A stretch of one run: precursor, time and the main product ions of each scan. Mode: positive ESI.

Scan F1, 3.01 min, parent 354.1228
354.122(1) 193.091(12) 192.088(100) 174.077(12) 136.063(3)

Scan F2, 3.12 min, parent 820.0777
645.013(11) 644.012(96) 622.019(5) 200.063(8) 199.059(100)

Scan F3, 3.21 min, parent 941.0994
645.024(6) 644.013(32) 322.080(4) 321.080(20) 320.078(100)

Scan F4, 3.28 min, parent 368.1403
368.139(8) 207.102(4) 206.104(100) 174.077(4) 163.082(4) 162.078(48)
136.062(30)

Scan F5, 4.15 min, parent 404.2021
404.202(100) 402.196(7) 401.693(10) 401.191(10) 391.197(9) 285.921(4)
233.070(4) 178.964(4) 161.062(4) 160.058(4) 145.018(4) 89.060(7)

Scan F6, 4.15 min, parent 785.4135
785.415(100) 622.028(1) 70.065(1)

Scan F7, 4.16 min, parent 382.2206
359.185(49) 321.124(46) 277.097(33) 251.079(38) 240.114(30) 233.068(77)
218.097(100) 207.053(48) 189.042(42) 174.076(26) 152.063(37) 145.013(31)
133.086(46) 131.001(31) 111.041(50) 89.061(38)

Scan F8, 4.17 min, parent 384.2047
384.202(100) 381.694(10) 381.193(5) 233.068(6) 189.044(5) 89.061(5)

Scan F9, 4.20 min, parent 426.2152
426.213(100) 424.208(7) 423.708(8) 423.207(13) 401.191(3) 391.192(4)
331.224(2) 304.133(4) 282.124(4) 266.920(2) 251.079(2) 233.069(3)
207.050(2)

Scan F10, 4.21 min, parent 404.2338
277.094(45) 251.085(43) 233.070(36) 174.072(59) 155.073(37) 111.043(39)
89.059(100) 87.043(59)

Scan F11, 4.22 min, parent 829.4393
829.442(100) 209.079(4)

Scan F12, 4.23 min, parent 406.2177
406.217(100) 404.213(5) 403.705(6) 403.211(3) 382.202(3) 277.095(3)
262.133(2) 251.082(5) 233.073(6) 163.031(3) 89.060(5)

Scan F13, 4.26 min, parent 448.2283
448.228(100) 446.722(2) 446.236(3) 445.722(8) 445.220(10) 375.197(2)
282.119(2) 251.080(3) 233.071(4) 224.898(2) 207.054(2) 129.102(2)

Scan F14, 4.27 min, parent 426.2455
251.084(44) 240.112(64) 178.115(44) 155.072(49) 134.089(39) 89.059(100)

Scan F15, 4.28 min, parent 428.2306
428.230(100) 426.217(6) 425.726(7) 425.220(13) 277.102(5) 262.125(4)
251.081(3) 249.112(3) 233.074(3) 159.067(5) 145.021(3) 133.087(4)
89.058(5)

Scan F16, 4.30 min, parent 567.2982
567.300(100) 565.285(4) 564.792(13) 564.287(19) 287.145(4) 195.086(4)
155.069(4) 133.086(9) 130.106(4) 81.035(5)

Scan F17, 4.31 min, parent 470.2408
470.241(100) 468.240(3) 467.739(5) 467.230(13) 99.041(4) 69.034(3)

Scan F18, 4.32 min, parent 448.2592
259.082(58) 251.078(99) 233.070(96) 218.100(100) 196.085(56) 152.066(62)
84.080(66)

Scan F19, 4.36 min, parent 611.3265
611.326(100) 609.814(3) 609.321(7) 608.820(14) 608.315(23) 586.296(1)
539.083(1) 521.080(1) 438.239(1) 423.205(1) 261.133(1) 213.086(1)
177.112(2) 133.082(4) 129.101(3) 110.069(3) 89.060(4) 84.081(1)
70.064(1)

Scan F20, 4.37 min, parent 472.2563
472.256(100) 470.741(5) 470.241(13) 469.748(8) 469.245(13) 251.080(3)
207.051(3) 133.083(2) 89.060(5)

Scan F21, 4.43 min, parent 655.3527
655.351(100) 653.840(2) 653.343(8) 652.843(17) 652.343(25) 630.816(1)
630.330(2) 522.952(1) 482.265(1) 481.255(1) 463.252(1) 437.235(1)
393.207(1) 305.159(2) 287.142(1) 277.094(1) 261.132(1) 133.086(3)
111.043(1) 89.061(2) 81.035(1)

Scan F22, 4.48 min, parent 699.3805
699.377(100) 697.872(2) 697.369(7) 696.871(15) 696.369(18) 675.375(1)
674.349(1) 644.006(1) 622.028(1) 507.278(1) 481.264(1) 437.234(1)
393.214(1) 321.126(1) 305.158(1) 287.140(1) 261.136(1) 177.112(1)
156.071(1) 137.061(1) 133.086(3) 129.101(1) 120.081(1) 111.044(1)
95.051(1) 89.058(2)

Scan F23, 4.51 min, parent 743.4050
743.403(100) 741.900(8) 741.399(11) 740.903(15) 740.395(13) 722.387(2)
721.895(2) 525.294(4) 177.109(3) 133.086(11) 129.104(4) 89.060(6)
84.082(2)

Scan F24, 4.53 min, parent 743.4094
743.404(100) 741.903(3) 741.397(9) 741.327(1) 740.893(18) 740.394(19)
718.383(1) 622.042(1) 569.312(1) 525.291(1) 481.263(1) 437.240(1)
371.166(1) 349.183(1) 305.157(1) 287.147(1) 243.128(1) 177.112(3)
155.070(1) 133.087(6) 131.071(1) 129.101(1) 89.060(3)

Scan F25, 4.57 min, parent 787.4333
787.430(100) 785.925(4) 785.421(7) 784.924(11) 784.415(15) 707.147(1)
525.284(2) 481.258(1) 419.222(2) 327.205(2) 305.152(2) 177.117(2)
133.087(6) 119.048(2) 111.046(2) 89.061(8)

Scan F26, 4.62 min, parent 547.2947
547.293(100) 545.623(53) 545.286(68) 530.607(4) 526.286(6) 525.289(9)
481.265(8) 476.006(4) 470.234(3) 438.241(5) 437.236(9) 423.038(3)
393.207(11) 354.038(4) 349.177(5) 347.158(4) 305.157(3) 277.100(9)
261.130(3) 233.074(7) 199.096(3) 189.039(4) 144.080(4) 133.086(13)
129.096(4) 89.061(6)

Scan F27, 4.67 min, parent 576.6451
576.642(100) 574.972(53) 574.635(74) 569.309(12) 565.282(5) 559.955(7)
526.292(9) 525.286(20) 481.256(9) 458.074(5) 440.049(5) 437.233(12)
393.208(14) 393.130(4) 349.183(5) 321.118(5) 306.087(4) 305.155(5)
277.097(6) 233.071(4) 207.056(5) 189.043(5) 177.112(3) 144.075(7)
133.085(13) 130.106(3) 89.060(8) 87.042(4)

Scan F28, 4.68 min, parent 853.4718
853.468(100) 851.457(4) 850.955(8) 750.164(4) 622.032(4) 481.262(4)
393.214(4) 303.189(4) 245.138(4) 221.137(5) 177.114(11) 137.061(4)
133.087(20) 129.100(3) 89.058(6)

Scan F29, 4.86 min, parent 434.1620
296.102(80) 282.086(33) 268.070(11) 261.081(24) 252.076(9) 247.065(21)
245.068(100) 238.060(32) 236.063(59) 233.050(13) 231.052(68) 229.055(12)
224.045(28) 222.047(31) 218.062(10) 217.036(23) 210.045(17) 208.033(12)
201.041(13) 196.031(14) 194.034(25) 187.026(18) 185.057(90) 185.029(31)
181.045(10) 180.018(17) 176.052(34) 173.011(12) 172.039(12) 171.042(49)
171.013(21) 167.046(26) 162.036(20) 158.041(20) 157.026(21) 153.031(13)

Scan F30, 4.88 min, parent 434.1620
296.102(73) 282.086(26) 268.071(10) 261.081(19) 252.075(9) 247.065(21)
245.068(100) 238.060(32) 236.062(52) 233.049(17) 231.052(70) 224.044(32)
222.047(29) 218.062(10) 217.037(22) 210.045(14) 208.044(12) 208.037(11)
201.041(10) 196.031(16) 194.034(25) 187.026(18) 185.057(91) 185.029(27)
182.015(10) 181.043(9) 180.018(17) 176.053(35) 173.011(11) 171.042(53)
171.013(20) 167.046(24) 162.037(22) 158.040(18) 157.026(23) 153.031(13)

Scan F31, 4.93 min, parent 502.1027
437.123(9) 434.097(9) 433.091(15) 419.118(10) 407.118(11) 387.079(9)
377.022(15) 369.064(12) 361.017(12) 359.006(30) 349.022(14) 340.999(21)
331.009(19) 322.984(12) 313.003(13) 303.048(13) 303.018(11) 283.099(14)
257.045(34) 241.050(18) 229.050(20) 206.996(14) 195.029(46) 188.987(11)
180.077(14) 177.053(10) 167.034(24) 163.076(26) 163.041(9) 162.067(33)
154.023(10) 153.018(100) 149.023(24) 147.045(17) 137.060(25) 131.049(88)

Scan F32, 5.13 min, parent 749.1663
749.170(100) 563.129(7) 458.063(6)

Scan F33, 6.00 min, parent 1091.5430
1091.543(100) 507.132(22)

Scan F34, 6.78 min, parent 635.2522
635.244(9) 475.201(5) 474.203(22) 473.199(100) 456.193(12) 455.186(49)
337.204(10) 228.974(5) 210.968(4)

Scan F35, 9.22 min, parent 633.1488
633.149(100) 357.072(4) 356.073(3)

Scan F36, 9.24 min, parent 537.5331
498.288(8) 497.284(11) 363.172(20) 311.291(5) 309.287(7) 307.105(7)
299.306(27) 283.280(17) 282.279(100) 281.301(9)

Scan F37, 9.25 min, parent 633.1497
633.150(100) 431.093(1) 357.068(4) 356.069(3) 355.067(4) 301.065(2)
300.062(2) 299.069(2) 288.003(1) 285.007(1) 283.050(1) 225.062(2)
224.064(2) 223.062(3)

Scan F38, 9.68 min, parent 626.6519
625.037(6) 624.033(89) 623.033(100) 622.934(5) 622.025(8) 559.020(5)
558.014(4) 542.014(8) 541.005(15) 478.996(6) 477.985(7) 475.993(3)
456.990(5) 395.969(6) 352.945(3) 332.957(4) 331.951(4) 311.949(4)
288.930(5) 248.924(4) 190.899(6) 135.008(4) 125.994(3)

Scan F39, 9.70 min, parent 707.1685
707.169(100) 373.105(2) 372.104(1) 359.033(1) 358.071(3) 357.066(3)
356.076(3) 355.070(5) 342.015(2) 301.064(1) 299.065(1) 287.007(1)
281.058(1) 223.065(3)

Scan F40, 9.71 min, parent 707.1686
707.168(100) 432.087(1) 431.088(1) 430.098(1) 373.096(1) 372.103(1)
362.019(1) 361.030(1) 359.033(1) 358.061(1) 357.070(2) 356.070(2)
355.068(3) 343.235(1) 343.020(1) 301.062(1) 299.070(1) 287.008(2)
285.005(1) 283.042(1) 269.000(1) 226.062(1) 225.061(1) 223.062(2)
184.892(1) 162.904(1)

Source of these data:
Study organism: Acinonyx jubatus
Mass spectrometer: maXis
Study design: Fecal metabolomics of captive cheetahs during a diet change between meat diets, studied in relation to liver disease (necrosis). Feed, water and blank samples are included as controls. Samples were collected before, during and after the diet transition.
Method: C18 positive ESI maXis
Material: denamarin
Project: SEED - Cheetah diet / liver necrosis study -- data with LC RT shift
